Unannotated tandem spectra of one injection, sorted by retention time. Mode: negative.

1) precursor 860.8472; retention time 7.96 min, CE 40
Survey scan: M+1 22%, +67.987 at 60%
64.0900 : 9
81.0792 : 10
101.9728 : 12
132.8444 : 10
215.8340 : 100
215.8591 : 17
300.9705 : 23
301.0075 : 19
302.8590 : 11
306.1117 : 12
338.3800 : 12
428.1229 : 11
540.4191 : 12
682.4612 : 15
683.3217 : 13

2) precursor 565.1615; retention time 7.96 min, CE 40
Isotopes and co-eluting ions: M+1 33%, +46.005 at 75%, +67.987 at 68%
89.0238 : 21
112.9845 : 100
157.0129 : 28
199.9046 : 12
225.0013 : 15
229.2612 : 11
300.9902 : 79
371.9422 : 12
506.3313 : 15

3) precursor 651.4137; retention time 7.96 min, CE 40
52.9010 : 27
120.0505 : 31
155.9994 : 33
174.9565 : 38
265.1515 : 40
300.9965 : 100
380.4584 : 31

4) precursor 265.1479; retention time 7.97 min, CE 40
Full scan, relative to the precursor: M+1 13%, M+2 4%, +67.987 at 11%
79.9565 : 1
96.9590 : 74
265.1479 : 100

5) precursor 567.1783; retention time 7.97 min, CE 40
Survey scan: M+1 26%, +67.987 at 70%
112.9846 : 100
114.9879 : 13
127.8692 : 11
130.9833 : 24
157.0123 : 12
158.9780 : 60
202.9887 : 12
226.9685 : 43
229.1595 : 12
263.7187 : 12
294.9543 : 25
295.2308 : 22
300.9852 : 83
347.9035 : 12
363.2154 : 56
536.8430 : 12

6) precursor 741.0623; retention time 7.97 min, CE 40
53.9525 : 14
78.9584 : 32
131.1194 : 14
185.0356 : 13
219.8640 : 68
250.1715 : 13
250.8952 : 13
255.2375 : 41
265.1497 : 13
277.2184 : 100
279.2358 : 28
280.2401 : 14
281.2486 : 17
300.9810 : 16
599.1870 : 14
658.6943 : 16

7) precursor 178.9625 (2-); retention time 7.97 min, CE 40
59.0131 : 3
62.4597 : 2
63.7449 : 1
71.0133 : 2
87.0082 : 2
89.0234 : 1
92.9956 : 4
98.5899 : 1
108.0214 : 1
110.9519 : 2
110.9746 : 100
111.0047 : 1
122.9582 : 11
128.9960 : 2
130.9933 : 3
150.9531 : 48
151.0772 : 3
158.9890 : 3
159.0068 : 3
161.0467 : 4
164.9714 : 3
300.9828 : 6

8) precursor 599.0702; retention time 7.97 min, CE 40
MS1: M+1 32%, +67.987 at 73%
55.9514 : 9
65.0186 : 9
174.9585 : 16
215.0676 : 22
215.0929 : 100
265.1488 : 20
270.9992 : 10
300.9720 : 11
301.0052 : 22
395.1060 : 13
582.9225 : 9

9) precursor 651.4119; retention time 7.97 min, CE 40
55.9550 : 17
145.8531 : 18
146.9615 : 23
174.9576 : 65
216.8470 : 44
216.8675 : 72
216.8888 : 61
300.9814 : 100
301.0318 : 34

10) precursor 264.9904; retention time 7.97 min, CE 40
79.9566 : 1
96.9589 : 100

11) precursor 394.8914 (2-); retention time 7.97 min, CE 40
96.9590 : 54
102.9476 : 9
112.9855 : 2
146.9377 : 14
146.9611 : 2
158.7692 : 2
174.9567 : 3
175.5781 : 2
180.9131 : 2
190.9283 : 12
214.6861 : 4
214.7238 : 7
214.7626 : 2
221.6597 : 3
258.9194 : 2
265.1024 : 2
265.1480 : 100
300.9782 : 3
301.0250 : 2
314.9866 : 2
374.9967 : 3
378.8376 : 1

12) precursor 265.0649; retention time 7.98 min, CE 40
79.9565 : 1
96.9589 : 100

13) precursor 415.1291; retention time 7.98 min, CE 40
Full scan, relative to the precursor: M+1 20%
78.9582 : 3
148.9568 : 3
167.0884 : 5
169.0482 : 3
185.0778 : 35
209.0620 : 2
211.1048 : 3
222.9998 : 2
300.9688 : 8
301.0118 : 11
355.0060 : 3
415.1292 : 100

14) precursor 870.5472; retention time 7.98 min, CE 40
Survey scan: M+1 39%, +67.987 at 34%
112.9854 : 34
159.9101 : 31
300.9723 : 100
389.8417 : 33
443.4403 : 35
710.7801 : 49

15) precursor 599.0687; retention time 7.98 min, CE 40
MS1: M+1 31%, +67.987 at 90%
96.9599 : 23
265.1518 : 49
274.3290 : 21
301.0006 : 100
332.7448 : 18

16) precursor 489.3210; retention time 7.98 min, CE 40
120.9620 : 23
137.0045 : 9
148.9562 : 100
214.8967 : 78
214.9230 : 44
216.9456 : 24
284.9319 : 46
301.0041 : 21
320.0040 : 9
445.3386 : 26
464.7251 : 11
489.3247 : 93

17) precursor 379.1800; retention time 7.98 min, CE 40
96.9588 : 1
118.9651 : 6
146.9602 : 50
160.9761 : 2
174.9553 : 100
214.8874 : 2
242.9433 : 23
265.1483 : 3
379.1786 : 5

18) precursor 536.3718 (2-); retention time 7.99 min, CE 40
85.1326 : 7
88.7462 : 6
112.9852 : 13
196.0383 : 10
213.7364 : 60
213.7630 : 50
248.9632 : 8
250.1425 : 7
265.1518 : 17
266.9392 : 7
300.9876 : 30
316.9509 : 7
328.9271 : 8
339.3271 : 100
385.8783 : 7
536.3748 : 82
540.7966 : 7
560.5458 : 7

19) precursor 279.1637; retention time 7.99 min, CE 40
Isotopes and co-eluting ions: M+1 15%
78.9582 : 3
79.9567 : 2
90.9942 : 1
95.9514 : 2
96.9589 : 63
148.9571 : 3
190.9932 : 3
192.9899 : 2
215.8519 : 13
218.9896 : 4
231.0088 : 2
238.9944 : 8
259.0028 : 6
279.1634 : 100

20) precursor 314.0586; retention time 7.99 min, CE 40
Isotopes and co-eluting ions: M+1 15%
59.0463 : 2
286.0620 : 4
300.9916 : 5
314.0583 : 100

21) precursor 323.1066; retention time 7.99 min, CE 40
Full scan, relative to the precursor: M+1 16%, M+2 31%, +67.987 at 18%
78.9585 : 3
96.9590 : 55
160.9542 : 3
198.9069 : 3
216.9912 : 5
235.0013 : 5
254.9282 : 3
255.2013 : 5
262.9956 : 6
265.1479 : 100
282.9808 : 5
300.9993 : 25
302.9924 : 10
323.1068 : 21

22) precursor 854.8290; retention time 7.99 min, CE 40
129.0172 : 22
158.9130 : 21
300.9659 : 45
301.0077 : 100
465.3012 : 28
710.1105 : 47

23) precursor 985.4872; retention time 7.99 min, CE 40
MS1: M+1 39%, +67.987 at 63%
132.0551 : 22
251.2313 : 26
300.9716 : 100
301.0304 : 42
404.8839 : 32
710.6954 : 29
833.7078 : 31

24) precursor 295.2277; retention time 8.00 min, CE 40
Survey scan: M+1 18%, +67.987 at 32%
59.0127 : 1
113.0970 : 1
114.9885 : 1
130.9827 : 4
158.9777 : 7
171.1019 : 13
195.1385 : 7
216.2306 : 1
216.2560 : 3
226.9687 : 1
254.9883 : 1
266.9879 : 1
277.1838 : 1
277.2174 : 25
295.2278 : 100

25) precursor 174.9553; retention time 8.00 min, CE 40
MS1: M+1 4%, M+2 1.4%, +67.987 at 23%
102.9701 : 1
118.9652 : 30
146.9603 : 100
146.9889 : 1
160.9763 : 3
174.9555 : 17

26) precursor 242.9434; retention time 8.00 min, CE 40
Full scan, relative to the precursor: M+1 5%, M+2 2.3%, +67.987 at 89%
118.9651 : 15
146.9603 : 74
160.9762 : 3
174.9554 : 100

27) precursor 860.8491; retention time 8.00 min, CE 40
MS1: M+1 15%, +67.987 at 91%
202.9904 : 8
215.1383 : 100
300.9821 : 16
301.0158 : 9
475.5591 : 9
571.6777 : 8
701.1917 : 10

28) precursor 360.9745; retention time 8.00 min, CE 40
89.0233 : 48
96.9599 : 5
105.0423 : 4
112.9853 : 9
148.9488 : 5
157.0108 : 44
164.8759 : 5
185.1191 : 5
225.0013 : 6
293.1796 : 14
293.2121 : 100
300.9892 : 44
315.1967 : 28
320.9952 : 7
340.9919 : 8

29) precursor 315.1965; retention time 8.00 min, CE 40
102.0208 : 4
110.9748 : 68
135.9411 : 4
150.9552 : 11
178.9501 : 23
178.9648 : 14
226.9948 : 7
228.9925 : 7
246.9996 : 6
247.2113 : 5
254.9902 : 5
266.9916 : 11
269.2145 : 5
273.2488 : 4
274.9964 : 5
290.9582 : 4
300.9788 : 31
301.0206 : 10
315.2007 : 100

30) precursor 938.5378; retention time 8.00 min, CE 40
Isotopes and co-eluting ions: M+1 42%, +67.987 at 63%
80.0102 : 22
119.0425 : 26
264.9731 : 22
300.9832 : 100
301.0416 : 29
301.0951 : 23
323.1104 : 25
529.8592 : 24
706.4482 : 25

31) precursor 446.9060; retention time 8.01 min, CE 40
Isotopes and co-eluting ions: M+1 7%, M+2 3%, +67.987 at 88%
112.9854 : 1
118.9655 : 4
146.9603 : 44
160.9767 : 1
174.9304 : 3
174.9554 : 100
174.9767 : 1
215.8959 : 4
215.9225 : 4
225.0090 : 1
242.9168 : 2
242.9435 : 49
300.9905 : 3
310.9312 : 6
379.1846 : 1

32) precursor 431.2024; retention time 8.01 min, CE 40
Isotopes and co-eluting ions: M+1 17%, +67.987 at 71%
64.0641 : 7
112.9845 : 72
114.9887 : 18
130.9843 : 37
158.9779 : 78
171.1040 : 13
218.2492 : 7
226.9696 : 35
268.0161 : 9
277.2207 : 22
282.9997 : 12
294.8888 : 10
294.9565 : 16
295.2270 : 41
300.9740 : 24
301.0146 : 21
317.2132 : 10
363.2155 : 100
390.9939 : 10
405.1791 : 10
411.0073 : 13

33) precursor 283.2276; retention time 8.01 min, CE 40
53.0518 : 22
81.0290 : 23
88.0894 : 25
128.9966 : 26
166.9931 : 40
178.9953 : 30
179.0140 : 28
194.9893 : 38
202.9946 : 35
214.9960 : 66
216.9922 : 93
223.0468 : 30
235.0016 : 29
242.9891 : 51
262.9987 : 100
268.0406 : 32

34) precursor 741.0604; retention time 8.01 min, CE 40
74.0110 : 13
78.9585 : 28
119.0223 : 13
208.0913 : 13
255.2337 : 65
277.2178 : 100
279.2366 : 19
301.0025 : 48

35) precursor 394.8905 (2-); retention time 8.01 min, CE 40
62.4177 : 6
96.9591 : 63
102.9475 : 26
112.9857 : 5
146.9379 : 37
174.9568 : 7
190.9281 : 38
214.3877 : 61
256.3776 : 4
258.9189 : 7
265.1480 : 100
270.9972 : 4
275.2245 : 4
300.9665 : 8
301.0064 : 9
314.9902 : 4
334.9995 : 7
354.9830 : 6
375.0026 : 6
398.9085 : 4
517.3537 : 5
600.1785 : 4

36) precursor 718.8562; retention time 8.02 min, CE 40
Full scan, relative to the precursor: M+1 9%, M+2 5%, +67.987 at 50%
76.0160 : 5
175.8524 : 9
214.2403 : 100
218.8600 : 6
266.8167 : 6
300.9937 : 26
392.3991 : 6
411.4115 : 6

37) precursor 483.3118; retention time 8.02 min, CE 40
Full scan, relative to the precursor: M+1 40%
69.0786 : 3
69.9763 : 3
79.0564 : 3
81.0335 : 22
123.0442 : 100
255.2351 : 5
278.9181 : 5
279.1658 : 4
300.9925 : 13
359.2652 : 7
483.3134 : 89

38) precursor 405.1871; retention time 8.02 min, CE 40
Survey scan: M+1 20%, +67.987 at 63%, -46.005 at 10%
112.9847 : 72
132.9798 : 11
200.9676 : 10
213.9869 : 99
214.0131 : 59
225.2278 : 10
240.9919 : 11
269.2132 : 100
281.0090 : 14
301.0085 : 32
337.2006 : 98
400.7122 : 10
401.3451 : 11

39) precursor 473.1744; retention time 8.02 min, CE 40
92.0198 : 20
111.8624 : 19
112.9841 : 84
215.2235 : 18
269.2141 : 87
301.0030 : 100
337.2050 : 65
414.0855 : 19
453.0088 : 19

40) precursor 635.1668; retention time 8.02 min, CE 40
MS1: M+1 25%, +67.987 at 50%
52.9766 : 32
67.9665 : 31
300.9691 : 100
301.0107 : 94

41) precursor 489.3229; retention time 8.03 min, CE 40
120.9617 : 23
148.9563 : 100
149.9993 : 14
216.9466 : 31
284.9356 : 49
290.8604 : 11
300.9850 : 92
334.1341 : 11
354.6932 : 11
489.3239 : 84

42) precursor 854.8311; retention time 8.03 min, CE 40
300.9781 : 100
420.7660 : 23
481.7707 : 21
710.8613 : 40

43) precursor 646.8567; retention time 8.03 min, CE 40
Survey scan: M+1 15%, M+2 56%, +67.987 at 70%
156.8846 : 24
213.0657 : 20
300.9686 : 100
301.0133 : 91
382.2801 : 24
478.5059 : 26
488.9819 : 23

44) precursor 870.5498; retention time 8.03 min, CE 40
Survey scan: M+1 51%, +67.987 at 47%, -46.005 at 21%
252.9847 : 32
263.7088 : 27
300.9774 : 100
373.8586 : 29

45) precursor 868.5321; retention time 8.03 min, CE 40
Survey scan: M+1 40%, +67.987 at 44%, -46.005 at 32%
77.0383 : 28
147.1670 : 32
244.1246 : 34
300.9540 : 37
301.0055 : 100
451.1701 : 33
555.8622 : 38
586.7627 : 35
668.8733 : 44

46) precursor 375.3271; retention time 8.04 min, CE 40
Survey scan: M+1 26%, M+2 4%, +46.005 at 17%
81.0334 : 2
102.9557 : 4
112.9845 : 1
122.0374 : 1
215.1156 : 2
238.9317 : 1
331.3372 : 1
333.3166 : 6
375.3271 : 100

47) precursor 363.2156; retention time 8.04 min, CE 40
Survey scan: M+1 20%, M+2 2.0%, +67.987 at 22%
70.9980 : 2
102.9884 : 2
114.9877 : 9
130.9827 : 22
158.9778 : 48
171.1021 : 29
189.7877 : 1
195.1407 : 3
226.9661 : 20
266.9885 : 2
274.9986 : 1
277.2174 : 47
295.1749 : 4
295.2280 : 100
300.9786 : 8
302.9901 : 3
317.2097 : 24
322.9945 : 2
342.9970 : 2
345.2430 : 1
361.2059 : 2
363.2155 : 95

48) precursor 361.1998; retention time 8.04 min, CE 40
89.0233 : 90
96.9596 : 9
112.9855 : 18
135.8763 : 8
157.0111 : 83
213.7737 : 53
221.1565 : 9
225.0007 : 10
233.0048 : 9
243.7974 : 8
252.9910 : 15
265.7456 : 10
275.2074 : 9
293.1808 : 24
293.2169 : 100
300.9852 : 39
301.0197 : 13
315.1977 : 33
340.9887 : 11
361.1994 : 60

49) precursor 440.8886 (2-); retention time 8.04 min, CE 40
62.3855 : 6
62.5303 : 10
62.5335 : 11
67.7519 : 6
73.5685 : 5
73.9318 : 6
146.9602 : 49
174.9554 : 100
225.1396 : 7
240.8687 : 6
301.0014 : 43
304.9140 : 75
388.1503 : 6
466.4241 : 7
710.0675 : 6

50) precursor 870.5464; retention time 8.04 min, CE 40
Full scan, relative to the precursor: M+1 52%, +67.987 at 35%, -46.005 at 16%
97.0312 : 5
112.9847 : 5
190.9708 : 6
213.8613 : 9
213.8828 : 100
300.9685 : 11
301.0103 : 15
583.0298 : 6
691.5828 : 7

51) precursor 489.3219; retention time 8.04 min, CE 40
70.0127 : 9
120.9612 : 19
148.9562 : 100
213.8331 : 12
213.8714 : 66
213.9115 : 20
216.9465 : 32
284.9004 : 20
284.9302 : 66
300.9480 : 9
301.0068 : 18
302.9867 : 11
352.9200 : 18
456.8315 : 10
473.0157 : 10
489.3241 : 62

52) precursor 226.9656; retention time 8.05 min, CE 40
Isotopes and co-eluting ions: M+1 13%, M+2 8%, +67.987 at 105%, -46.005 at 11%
70.9985 : 3
86.9935 : 7
92.9953 : 5
102.9877 : 16
114.9877 : 10
116.9956 : 2
128.9954 : 2
130.9827 : 91
140.9955 : 2
142.9931 : 6
158.9778 : 100
159.0062 : 2
163.0001 : 7
166.9944 : 2
178.9921 : 10
181.0732 : 3
187.0007 : 5
206.9894 : 9
207.0086 : 3
212.7939 : 2
217.2455 : 15

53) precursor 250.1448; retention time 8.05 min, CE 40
67.0443 : 2
112.9846 : 56
113.9879 : 52
181.9796 : 2
241.9042 : 2
250.1447 : 100

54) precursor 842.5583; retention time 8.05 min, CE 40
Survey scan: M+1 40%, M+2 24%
117.0382 : 11
124.9421 : 11
158.9578 : 11
189.0221 : 11
246.0386 : 11
300.9927 : 100
587.6233 : 11
710.2192 : 27

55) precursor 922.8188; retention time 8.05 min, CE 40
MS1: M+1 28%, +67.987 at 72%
113.0739 : 13
215.9366 : 100
215.9619 : 21
300.9814 : 35
321.6752 : 12
601.1143 : 13
818.9381 : 16

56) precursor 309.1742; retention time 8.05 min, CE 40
79.9567 : 5
96.9589 : 42
102.9564 : 5
104.9527 : 89
110.9749 : 18
112.9859 : 13
146.9614 : 7
150.9544 : 6
174.9577 : 8
178.9502 : 6
186.8307 : 4
204.9919 : 11
240.9355 : 12
240.9912 : 6
242.9901 : 4
268.9868 : 8
288.9918 : 7
291.2007 : 8
301.0016 : 24
309.1785 : 100

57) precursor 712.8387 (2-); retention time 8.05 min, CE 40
300.9717 : 85
301.0125 : 100
311.1426 : 33
369.5359 : 35
588.4348 : 39
710.7814 : 44

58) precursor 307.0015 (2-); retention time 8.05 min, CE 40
102.9557 : 100
103.0404 : 1
112.9845 : 13
122.8514 : 1
170.9436 : 11
193.7317 : 1
215.9703 : 5
216.0067 : 1
218.9896 : 2
221.6399 : 2
221.6606 : 3
221.6819 : 1
223.1353 : 1
226.9952 : 2
238.9308 : 7
240.9920 : 1
247.0006 : 1
266.9911 : 4
286.9957 : 3
300.9793 : 2
301.0159 : 1
486.3469 : 1

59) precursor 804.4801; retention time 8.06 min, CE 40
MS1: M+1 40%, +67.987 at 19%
63.0460 : 7
96.9886 : 7
159.0653 : 7
213.7991 : 27
213.8251 : 100
279.2355 : 7
297.7108 : 8
300.9763 : 28
301.0177 : 15
309.3058 : 7
338.3101 : 7
371.1897 : 8
563.6903 : 9

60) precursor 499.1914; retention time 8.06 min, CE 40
55.9058 : 12
58.9479 : 12
112.9845 : 64
130.9840 : 31
158.9779 : 79
159.0202 : 11
226.9690 : 50
277.2211 : 19
294.9539 : 13
295.2312 : 25
300.9939 : 100
363.2209 : 42

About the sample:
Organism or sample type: Triticum aestivum
MS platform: Thermo Q Exactive HF-X Orbitrap
Preparation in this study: Grains (100 mg) ground in liquid nitrogen, extracted with 80% methanol, diluted to 53% methanol. Hypersil Gold C18 column, 12-min gradient, Q Exactive HF-X, positive and negative polarity.
Extract: 80% methanol
Method: negative polarity, C18
Material: grain
Strain: Zhengmai 7698
Sample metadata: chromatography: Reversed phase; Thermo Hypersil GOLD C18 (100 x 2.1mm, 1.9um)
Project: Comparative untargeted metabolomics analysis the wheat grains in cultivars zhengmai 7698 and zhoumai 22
